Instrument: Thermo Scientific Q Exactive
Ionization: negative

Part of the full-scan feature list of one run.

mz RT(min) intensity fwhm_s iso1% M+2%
140.963 7.96 3.0e5 3 - -
140.964 8.04 3.1e5 2 - -
140.963 8.06 3.1e5 5 - -
217.108 8.06 3.9e4 9 - -
140.964 8.08 2.1e5 4 - -
162.960 8.08 4.3e4 38 - -
606.074 8.09 1.6e5 11 20 -
302.534 8.09 7.0e4 12 - -
157.871 8.09 6.0e4 43 - -
219.562 8.10 4.5e4 8 - -
155.065 8.12 3.1e4 31 - -
157.872 8.13 1.0e5 44 - -
217.108 8.13 3.7e4 4 - -
141.071 8.16 3.3e5 9 - -
223.798 8.17 1.4e5 42 - -
221.800 8.17 1.4e5 43 - -
156.998 8.17 5.8e4 8 - -
236.879 8.17 4.4e4 51 - -
310.935 8.17 3.3e4 35 - -
155.874 8.18 3.0e5 50 - -
383.052 8.18 9.4e4 8 - -
225.796 8.18 7.9e4 41 - -
228.932 8.18 3.4e4 35 - -
123.947 8.19 6.1e4 6 - -
125.946 8.19 4.8e4 6 - -
141.071 8.19 4.5e4 3 - -
125.855 8.19 4.5e4 10 - -
140.963 8.20 3.5e5 8 - -
242.176 8.20 8.6e4 157 - -
293.176 8.21 9.0e4 185 - -
270.942 8.21 5.4e4 37 - -
143.991 8.22 1.3e5 84 - -
83.049 8.22 5.5e4 30 - -
247.843 8.22 4.0e4 41 - -
245.845 8.22 3.8e4 49 - -
141.071 8.23 3.6e5 10 5 -
243.027 8.23 4.3e4 12 - -
142.996 8.23 3.5e4 48 - -
140.963 8.26 3.7e5 10 5 -
179.038 8.26 1.6e5 11 - -
204.971 8.26 1.3e5 83 - -
123.858 8.26 7.4e4 18 - -
328.984 8.26 5.0e4 36 - -
182.922 8.26 4.0e4 24 - -
352.946 8.26 3.1e4 33 - -
403.556 8.27 1.7e5 6 - -
286.974 8.27 6.5e4 35 - -
206.058 8.27 6.0e4 5 - -
217.108 8.27 4.8e4 54 - -
413.124 8.28 7.3e4 5 - -
224.803 8.30 1.7e5 52 - -
304.115 8.30 9.6e4 8 - -
404.057 8.30 4.4e4 6 - -
226.801 8.34 7.8e4 47 - -
203.067 8.34 3.2e4 8 - -
106.041 8.35 1.4e5 92 - -
335.065 8.35 7.1e4 10 - -
238.877 8.37 4.1e4 50 - -
134.865 8.38 3.1e5 51 - -
270.003 8.38 2.0e5 62 10 -
136.863 8.38 1.6e5 48 - -
180.923 8.38 1.1e5 39 - -
231.087 8.38 7.7e4 170 - -
136.862 8.38 5.0e4 46 - -
120.020 8.38 3.3e4 92 - -
134.866 8.39 1.8e5 54 - -
282.948 8.39 7.9e4 9 - -
118.942 8.39 7.4e4 6 - -
98.956 8.40 2.6e5 7 - -
216.909 8.40 6.5e4 5 - -
97.959 8.40 4.7e4 7 - -
260.873 8.40 4.4e4 5 - -
194.928 8.40 3.9e4 5 - -
200.945 8.41 1.8e5 8 - -
178.963 8.41 1.1e5 7 - -
98.964 8.41 4.8e4 5 - -
176.019 8.41 3.6e4 8 - -
141.071 8.42 3.4e5 5 5 -
83.049 8.42 5.0e4 6 - -
105.955 8.43 8.7e4 41 - -
613.140 8.43 4.7e4 6 - -
189.040 8.44 6.6e4 12 - -
125.855 8.44 3.6e4 3 - -
140.963 8.45 3.2e5 2 - -
103.957 8.46 1.9e5 55 - -
271.998 8.46 7.3e4 58 - -
189.052 8.46 5.9e4 9 - -
149.945 8.47 2.6e5 63 - -
179.038 8.47 1.5e5 10 - -
83.001 8.47 4.7e4 9 - -
140.963 8.48 3.3e5 4 - -
123.858 8.48 6.1e4 12 - -
192.988 8.48 4.3e4 10 - -
125.946 8.48 3.3e4 16 - -
571.068 8.49 1.4e5 7 - -
565.048 8.49 4.9e4 10 - -
140.963 8.53 3.4e5 4 5 -
151.026 8.53 7.9e4 59 - -
92.025 8.55 6.5e4 78 - -
175.025 8.57 6.8e4 7 - -
383.052 8.59 1.8e5 6 24 -
766.107 8.59 4.2e4 7 - -
393.541 8.59 3.5e4 7 - -
179.038 8.60 1.5e5 6 - -
219.562 8.60 6.7e4 6 - -
220.996 8.60 5.5e4 53 - -
440.132 8.60 3.6e4 4 - -
606.074 8.61 3.7e5 7 19 6
302.533 8.61 9.7e4 7 - -
612.094 8.61 4.3e4 6 - -
174.016 8.62 3.7e5 9 - -
171.006 8.62 2.3e5 9 - -
628.056 8.62 4.9e4 7 - -
123.947 8.63 4.6e4 13 - -
83.049 8.63 4.4e4 16 - -
140.963 8.65 3.1e5 13 - -
684.084 8.69 3.8e4 9 - -
540.053 8.71 1.6e5 9 18 -
217.072 8.71 6.5e4 11 - -
744.105 8.74 6.0e4 9 - -
299.006 8.80 9.2e4 51 - -
148.906 8.81 1.1e5 3 - -
142.925 8.81 3.9e4 34 - -
323.029 8.83 1.2e5 10 17 -
314.946 8.83 6.1e4 52 - -
337.001 8.83 5.1e4 14 - -
221.060 8.83 4.4e4 20 - -
118.927 8.83 3.7e4 8 - -
240.871 8.84 4.0e4 41 - -
300.049 8.85 3.1e4 12 - -
613.140 8.86 7.4e4 6 - -
161.936 8.86 4.6e4 36 - -
141.071 8.87 3.0e5 10 - -
218.006 8.88 1.4e5 52 - -
175.015 8.88 3.1e4 4 - -
144.916 8.89 4.7e4 28 - -
111.009 8.91 1.0e5 8 - -
176.019 8.91 7.1e4 6 - -
256.996 8.91 4.4e4 53 - -
162.893 8.91 3.9e4 43 - -
174.992 8.93 2.8e5 57 - -
568.058 8.93 6.1e4 7 30 -
571.068 8.94 3.2e5 8 10 -
141.071 8.94 2.6e5 8 - -
565.048 8.94 1.2e5 10 22 -
252.486 8.94 5.0e4 8 - -
593.050 8.94 4.1e4 8 - -
97.931 8.94 3.3e4 27 - -
118.927 8.96 6.4e4 10 - -
140.963 8.97 2.2e5 10 - -
132.982 8.97 4.8e4 49 - -
165.019 9.00 2.1e5 13 - -
203.056 9.00 7.1e4 44 - -
187.905 9.00 3.1e4 33 - -
205.072 9.03 1.2e5 11 - -
100.926 9.03 7.1e4 28 - -
136.892 9.05 1.5e5 19 - -
135.895 9.05 5.6e4 20 - -
161.046 9.06 2.5e5 11 8 -
189.040 9.06 8.2e4 24 - -
118.927 9.06 6.4e4 14 - -
173.045 9.07 1.3e5 165 - -
123.027 9.07 3.9e4 19 - -
96.976 9.08 2.0e5 19 - -
280.957 9.08 4.9e4 25 - -
156.945 9.08 4.4e4 33 - -
117.929 9.09 2.7e5 28 - -
131.035 9.09 2.3e5 11 - -
191.056 9.09 9.9e4 21 - -
198.954 9.09 7.5e4 34 - -
297.107 9.09 6.8e4 6 - -
192.911 9.09 6.2e4 15 - -
156.997 9.09 5.2e4 15 - -
257.114 9.09 3.7e4 7 - -
98.972 9.10 2.2e5 10 - -
114.934 9.10 1.2e5 28 - -
304.061 9.10 5.9e4 6 - -
115.921 9.11 9.1e4 16 - -
410.563 9.11 5.0e4 6 35 -
159.939 9.12 1.9e5 36 - -
195.906 9.12 1.6e5 20 - -
177.040 9.12 8.1e4 13 - -
356.104 9.12 3.6e4 26 - -
354.061 9.12 3.5e4 6 - -
140.963 9.13 2.0e5 4 - -
236.953 9.14 7.5e4 21 - -
205.035 9.15 1.3e5 14 - -
161.914 9.15 4.9e4 15 - -
174.934 9.15 4.4e4 18 - -
118.023 9.15 4.0e4 11 - -
175.025 9.16 1.3e5 16 - -
157.014 9.16 3.5e4 14 - -
171.911 9.17 4.0e4 19 - -
179.038 9.18 1.8e5 34 - -
448.004 9.18 9.8e4 9 - -
259.022 9.18 4.8e4 9 - -
169.985 9.19 3.5e5 15 - -
166.975 9.19 3.4e5 15 - -
265.043 9.20 1.0e5 9 - -
148.033 9.20 4.3e4 17 - -
